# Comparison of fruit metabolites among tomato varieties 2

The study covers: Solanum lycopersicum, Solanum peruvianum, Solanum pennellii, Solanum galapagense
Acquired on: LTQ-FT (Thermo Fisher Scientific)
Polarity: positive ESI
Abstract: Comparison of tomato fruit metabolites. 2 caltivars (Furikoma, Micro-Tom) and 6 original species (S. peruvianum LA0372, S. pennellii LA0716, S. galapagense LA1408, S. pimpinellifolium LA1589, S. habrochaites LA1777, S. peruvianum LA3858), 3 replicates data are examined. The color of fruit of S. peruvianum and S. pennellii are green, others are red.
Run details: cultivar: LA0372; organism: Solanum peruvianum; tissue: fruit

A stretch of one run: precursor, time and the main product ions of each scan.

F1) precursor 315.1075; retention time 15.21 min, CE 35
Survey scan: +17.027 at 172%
# medium (5-30%)
115.1053,157.1543,162.9181,192.2338,203.1818,217.2187,222.0550,249.1194,255.1260,261.1210,273.0913,276.8459,283.0994,286.3579,287.2144,294.0941,298.0616
# strong (>30%)
219.0606,268.9619,279.1387,297.1252,306.2841

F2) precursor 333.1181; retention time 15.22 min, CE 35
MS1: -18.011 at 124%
# weak (<5%)
162.9543,248.9751
# medium (5-30%)
145.0591,169.9968,171.0313,201.8198,216.1536,218.9994,234.2668,244.0680,275.1281,287.1629,301.7269,312.8027,315.2266,316.0495,324.0287
# strong (>30%)
180.1594,181.1236,220.0728,261.9413,280.0221

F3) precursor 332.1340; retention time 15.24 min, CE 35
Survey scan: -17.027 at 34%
# weak (<5%)
162.9775,200.8206
# medium (5-30%)
145.1731,153.1422,170.1035,192.9767,243.1164,314.1552,314.9709
# strong (>30%)
180.1260,218.9944,261.0645,279.0149

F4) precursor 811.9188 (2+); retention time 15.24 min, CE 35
# weak (<5%)
802.6172,1167.5073,1222.5936
# medium (5-30%)
666.6912,680.2332,681.4731,722.7931,723.5945,728.3583,788.9572,794.0778,1066.4749,1067.5166,1164.5386,1165.5054,1166.5369,1223.6008
# strong (>30%)
680.8669,736.8110,737.5396

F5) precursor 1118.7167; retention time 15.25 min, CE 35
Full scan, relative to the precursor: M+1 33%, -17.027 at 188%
# strong (>30%)
989.2380,1064.0724

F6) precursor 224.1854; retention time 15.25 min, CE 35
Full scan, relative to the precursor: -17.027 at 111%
# weak (<5%)
189.0202,195.0382
# medium (5-30%)
154.1072,160.1501,197.0688,200.9341
# strong (>30%)
183.0238,207.1502

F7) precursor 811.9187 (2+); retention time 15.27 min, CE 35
# weak (<5%)
1066.4869,1164.5613
# medium (5-30%)
666.8198,680.2071,722.8242,723.5844,728.2617,789.0064,794.2183,1067.4286,1165.5723,1166.5593,1222.5480,1223.5786
# strong (>30%)
680.9702,736.7180,737.4644

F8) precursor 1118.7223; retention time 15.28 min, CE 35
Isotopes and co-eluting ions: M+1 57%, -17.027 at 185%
# medium (5-30%)
937.8640
# strong (>30%)
616.5396,836.5389,955.5143

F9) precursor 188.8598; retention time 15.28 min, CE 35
# weak (<5%)
132.0959
# medium (5-30%)
105.1186,142.1857,143.0936,147.0966,148.1458,153.1800,157.0101,158.0949,159.0195,171.0885,176.8432,180.1848
# strong (>30%)
161.1278,168.0718,170.0450

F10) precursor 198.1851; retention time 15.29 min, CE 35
# weak (<5%)
124.1453
# medium (5-30%)
67.0893,79.0504,96.0789,105.1240,110.0761,123.1415,125.0966,139.1427,142.1517,152.0670,163.1482,177.9531
# strong (>30%)
83.0461,95.1190,97.1261,100.1341,107.0966,128.1631,180.1750

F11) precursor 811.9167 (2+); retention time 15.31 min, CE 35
# weak (<5%)
1222.6097
# medium (5-30%)
666.2104,667.0773,680.1320,723.2322,728.5167,788.8807,789.5452,794.1918,802.6168,1066.4219,1067.4338,1164.7610,1165.7788,1166.5497,1223.6067
# strong (>30%)
680.9636,736.7959,737.4850

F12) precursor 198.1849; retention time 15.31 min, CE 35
# weak (<5%)
91.1174,126.1126
# medium (5-30%)
84.0936,85.0970,109.1506,109.9963,123.1499,125.1099,135.1786,138.0274,152.1719,156.1618,181.0878
# strong (>30%)
69.0488,81.1094,83.0768,93.1248,107.1281,111.1368,114.1104,128.1694,180.1652

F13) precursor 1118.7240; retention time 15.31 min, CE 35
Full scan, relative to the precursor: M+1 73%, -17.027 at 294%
# strong (>30%)
1107.0125

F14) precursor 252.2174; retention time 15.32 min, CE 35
# weak (<5%)
209.0583
# medium (5-30%)
151.0248,234.1993,243.0748
# strong (>30%)
206.1715,207.2050

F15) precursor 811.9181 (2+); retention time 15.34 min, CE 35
# weak (<5%)
729.0782
# medium (5-30%)
666.1660,666.9970,680.1442,723.5027,738.0309,789.0071,794.5204,1066.5122,1164.4446,1165.4871,1166.4678,1222.4912,1223.5747
# strong (>30%)
680.9584,737.1988

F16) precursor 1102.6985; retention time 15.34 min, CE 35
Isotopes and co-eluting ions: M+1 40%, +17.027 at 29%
# weak (<5%)
834.8704
# medium (5-30%)
339.3164,485.1488,486.2492,487.2330,607.3538,608.2372,647.2181,745.9403,892.3835,893.3828,971.4211,989.3990,1044.4283,1074.3259
# strong (>30%)
648.2385,665.1982,666.3339,1084.5443

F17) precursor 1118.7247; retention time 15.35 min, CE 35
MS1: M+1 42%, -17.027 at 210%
# strong (>30%)
666.3284,942.6572,1099.9280

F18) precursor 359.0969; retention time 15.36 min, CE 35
# weak (<5%)
178.9275
# medium (5-30%)
137.0735
# strong (>30%)
197.0850

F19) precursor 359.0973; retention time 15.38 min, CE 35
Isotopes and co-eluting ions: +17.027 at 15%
# medium (5-30%)
137.0733,178.7922,341.1884
# strong (>30%)
197.0919

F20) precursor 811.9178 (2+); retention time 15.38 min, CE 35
# weak (<5%)
1067.4929
# medium (5-30%)
666.2966,667.0430,680.1100,722.6717,723.5051,737.9520,788.9547,794.1701,1165.5974,1166.5676,1223.5087
# strong (>30%)
680.8951,737.1840

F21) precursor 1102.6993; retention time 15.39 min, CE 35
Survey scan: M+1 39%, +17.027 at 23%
# weak (<5%)
339.2326,487.3239,875.5020
# medium (5-30%)
485.4478,486.3477,599.3041,607.1884,608.3342,638.3638,647.3129,648.3473,892.3839,893.2711,971.0956,989.5503,1043.8936,1044.5413
# strong (>30%)
665.2628,666.3428,1084.4795

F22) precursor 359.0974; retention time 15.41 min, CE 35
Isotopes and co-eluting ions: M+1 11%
# weak (<5%)
178.8969
# medium (5-30%)
137.0900,341.1831
# strong (>30%)
196.9896

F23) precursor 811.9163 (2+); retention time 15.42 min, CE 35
# weak (<5%)
308.2496,728.1633
# medium (5-30%)
666.1299,666.9547,680.1829,722.9100,723.5458,788.9720,794.4012,1066.4958,1164.6228,1165.5872,1166.5668,1223.5549
# strong (>30%)
680.9291,736.7376,737.4950

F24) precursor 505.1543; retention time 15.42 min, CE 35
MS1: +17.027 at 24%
# medium (5-30%)
182.9580,283.0306,318.3854,342.9964,349.1263,383.2323,415.1451,434.1946,445.2181,451.2894,455.1111,458.7058,461.4659,465.9273,474.8982,488.1487
# strong (>30%)
375.4285,397.1925,400.3167,469.1300,484.5699,487.1946

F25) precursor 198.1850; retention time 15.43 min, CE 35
# medium (5-30%)
71.0965,91.1071,96.1100,99.1244,104.9501,123.1453,136.8507,138.1454,139.1805,151.9874,156.1118,163.1869,181.0853
# strong (>30%)
67.0430,69.0815,78.9874,93.1145,95.1277,114.1019,125.0947,128.0705,180.2155

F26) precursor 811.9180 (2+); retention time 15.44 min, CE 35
# weak (<5%)
1065.5457,1222.6089
# medium (5-30%)
666.0071,666.7588,723.6594,728.3635,793.8121,794.5703,802.5418,1066.4836,1067.4662,1164.4722,1165.5400,1166.5880,1223.5059
# strong (>30%)
680.2618,681.0148,736.9059,737.5449,789.0187

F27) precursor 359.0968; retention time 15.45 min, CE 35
# medium (5-30%)
137.1054,178.8078,299.1713,300.2478,324.1795,341.0709,342.0745
# strong (>30%)
197.0389

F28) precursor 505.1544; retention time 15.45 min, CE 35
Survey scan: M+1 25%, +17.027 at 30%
# medium (5-30%)
265.2329,277.2815,299.2319,304.2938,329.2412,343.2895,348.8053,358.3094,382.7402,388.3767,396.1060,400.0809,406.3215,413.3023,438.6791,460.9988,464.4409,467.5469,474.7290,496.3217
# strong (>30%)
424.0586,487.2103

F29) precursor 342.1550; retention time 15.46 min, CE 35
# medium (5-30%)
180.2258,278.2213,280.0203,296.2122,314.3462,324.1027,324.9346,327.7138
# strong (>30%)
274.0037

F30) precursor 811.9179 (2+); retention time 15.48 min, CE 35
# weak (<5%)
728.6372,793.7689,1067.4861,1164.6881
# medium (5-30%)
666.6716,681.4747,723.5123,737.9468,788.9909,794.5361,1066.4647,1165.5894,1166.5867,1223.5156
# strong (>30%)
680.6016,737.1479

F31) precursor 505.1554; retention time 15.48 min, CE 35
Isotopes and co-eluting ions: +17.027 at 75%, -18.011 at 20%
# medium (5-30%)
159.0684,213.2535,329.3640,339.2091,343.3658,354.7434,365.9805,376.9907,409.3026,410.3099,435.4082,439.8798,441.1439,447.5425,457.2363,459.3531,464.5503,488.0796,492.9593,495.6521,496.3548
# strong (>30%)
487.0713

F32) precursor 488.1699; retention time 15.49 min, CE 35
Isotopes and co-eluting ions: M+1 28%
# medium (5-30%)
179.0604,181.1145
# strong (>30%)
308.0752

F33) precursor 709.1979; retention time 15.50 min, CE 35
# medium (5-30%)
354.9122,367.1041,377.2068,379.0855,407.0732,454.1219,496.4883,515.4258,516.8165,547.0466,579.2470,603.2440,638.6194,653.2834,663.5966,664.7973
# strong (>30%)
400.2678,499.2223,548.3029,589.0938,656.2292,691.0019

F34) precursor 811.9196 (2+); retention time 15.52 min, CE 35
# weak (<5%)
1222.4907
# medium (5-30%)
666.2903,667.0757,681.4158,723.3753,738.0289,788.9821,794.0947,1067.4680,1165.5745,1166.5244,1167.3992,1223.5090
# strong (>30%)
680.5316,737.1661

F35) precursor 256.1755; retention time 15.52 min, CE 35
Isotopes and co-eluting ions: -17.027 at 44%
# medium (5-30%)
210.0896
# strong (>30%)
239.1179

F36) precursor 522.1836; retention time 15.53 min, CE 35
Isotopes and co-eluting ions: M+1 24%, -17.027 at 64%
# weak (<5%)
486.5635
# medium (5-30%)
324.2999,341.9814,360.1355,503.4152,504.3835
# strong (>30%)
163.1392,180.9703,324.9579,342.7258

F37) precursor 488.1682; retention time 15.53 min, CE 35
# medium (5-30%)
179.0928,181.0781
# strong (>30%)
308.0759

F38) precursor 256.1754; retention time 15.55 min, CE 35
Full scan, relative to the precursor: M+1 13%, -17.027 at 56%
# medium (5-30%)
210.0447,215.2249,246.9331,247.8788
# strong (>30%)
238.9828

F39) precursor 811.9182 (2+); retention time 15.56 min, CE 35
# weak (<5%)
666.2379,728.5798,789.5158,802.6899,1067.4310,1164.5024,1167.4910
# medium (5-30%)
666.9504,680.1647,723.4909,788.8417,794.1094,1066.4768,1165.6199,1166.5276,1223.5377
# strong (>30%)
680.9777,736.6319,737.4783

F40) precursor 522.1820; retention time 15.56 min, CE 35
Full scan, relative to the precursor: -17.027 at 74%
# medium (5-30%)
341.8200,360.2353,503.4702,504.3589
# strong (>30%)
163.0862,181.0819,324.8430,342.7504

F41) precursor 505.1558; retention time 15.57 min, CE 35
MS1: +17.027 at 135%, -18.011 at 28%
# medium (5-30%)
187.1158,217.1346,283.2805,293.0242,307.0151,325.0673,329.2609,337.0358,343.2968,384.4378,393.0048,400.2926,401.0133,416.8413,445.4703,451.5144,456.9653,459.5477,461.2314,472.9062,496.4547
# strong (>30%)
487.1601

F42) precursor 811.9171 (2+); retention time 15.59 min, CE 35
# weak (<5%)
665.9753,728.0485,1164.4292,1222.5461,1223.5020
# medium (5-30%)
666.9143,680.2300,723.5059,738.0152,788.9900,793.8454,794.5908,1066.4106,1165.4657,1166.4443
# strong (>30%)
680.9724,737.1590

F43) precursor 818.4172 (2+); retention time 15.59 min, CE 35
# medium (5-30%)
472.3455,571.2906,642.4957,665.8227,680.4721,722.5280,735.7319,744.4632,800.6915,801.4961,808.4003,994.4258,1065.4937,1066.5184,1165.5673,1221.4572,1358.6597
# strong (>30%)
679.7977,736.5366,778.0056,786.5672,1164.5297

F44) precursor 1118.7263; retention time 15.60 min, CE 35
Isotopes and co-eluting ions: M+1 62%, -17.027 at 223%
# strong (>30%)
1100.2793

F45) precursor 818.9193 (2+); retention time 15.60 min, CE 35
# medium (5-30%)
666.0576,688.1761,722.5017,737.3257,744.5502,778.6658,787.4136,800.9465,801.8235,808.4751,994.4346,1065.4656,1066.4490,1165.5422,1221.5153,1222.4414
# strong (>30%)
679.8043,680.4581,736.4458,777.8384,786.6016,1164.4564

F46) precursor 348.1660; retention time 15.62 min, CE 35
# weak (<5%)
258.2149
# strong (>30%)
151.0681

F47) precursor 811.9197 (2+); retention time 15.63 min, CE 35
# medium (5-30%)
666.7277,722.6437,723.3920,728.6990,794.1664,802.5069,1066.5122,1067.5139,1164.4998,1165.4702,1166.4974,1222.4224,1223.5547
# strong (>30%)
680.3297,681.0447,736.8843,737.5831,788.9582

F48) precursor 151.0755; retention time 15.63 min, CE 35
# medium (5-30%)
95.1084,136.0433
# strong (>30%)
91.1069,119.0643

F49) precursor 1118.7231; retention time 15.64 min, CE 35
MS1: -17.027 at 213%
# strong (>30%)
406.4640,793.2935

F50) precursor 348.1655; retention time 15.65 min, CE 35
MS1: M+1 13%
# strong (>30%)
151.0919

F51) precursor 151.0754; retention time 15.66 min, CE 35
# medium (5-30%)
95.0460,136.1588
# strong (>30%)
119.0656

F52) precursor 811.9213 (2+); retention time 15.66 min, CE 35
# weak (<5%)
722.7401,1066.5400
# medium (5-30%)
666.2325,667.0419,680.2408,723.5337,728.1968,736.6651,789.0020,794.5021,1067.5736,1165.5184,1166.5135,1223.7052
# strong (>30%)
681.0062,737.4867

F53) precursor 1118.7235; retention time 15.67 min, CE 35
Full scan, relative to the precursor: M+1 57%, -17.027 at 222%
# medium (5-30%)
836.6754
# strong (>30%)
795.2623,956.1210

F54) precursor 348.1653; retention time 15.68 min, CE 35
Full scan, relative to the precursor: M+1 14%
# strong (>30%)
151.1013

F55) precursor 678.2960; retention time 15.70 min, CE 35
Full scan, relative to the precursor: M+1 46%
# medium (5-30%)
289.3235,316.1820,369.4233,438.3576,458.0641,460.1690,465.6689,466.7747,529.4814,546.5146,549.3022,661.5638
# strong (>30%)
486.2967,509.3622,513.0502,515.0823,516.3421,589.4494,593.4827,629.5634,659.9988,660.8103

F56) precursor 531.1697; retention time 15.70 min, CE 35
# weak (<5%)
264.1303
# medium (5-30%)
222.2041,293.3141,321.1995,338.9081,368.9446,513.3287
# strong (>30%)
177.1509

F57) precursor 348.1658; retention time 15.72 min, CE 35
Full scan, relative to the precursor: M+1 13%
# strong (>30%)
151.0552

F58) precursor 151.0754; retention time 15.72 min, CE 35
# weak (<5%)
136.1619
# medium (5-30%)
95.1315
# strong (>30%)
91.0679,119.1474

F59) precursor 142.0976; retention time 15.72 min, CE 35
# medium (5-30%)
83.0773,100.1386,114.0783,125.1384
# strong (>30%)
98.0403,124.1212

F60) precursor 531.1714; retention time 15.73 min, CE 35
# medium (5-30%)
222.2382,321.2019,338.3560,339.1229,368.7855,512.8832
# strong (>30%)
177.1068,293.3097
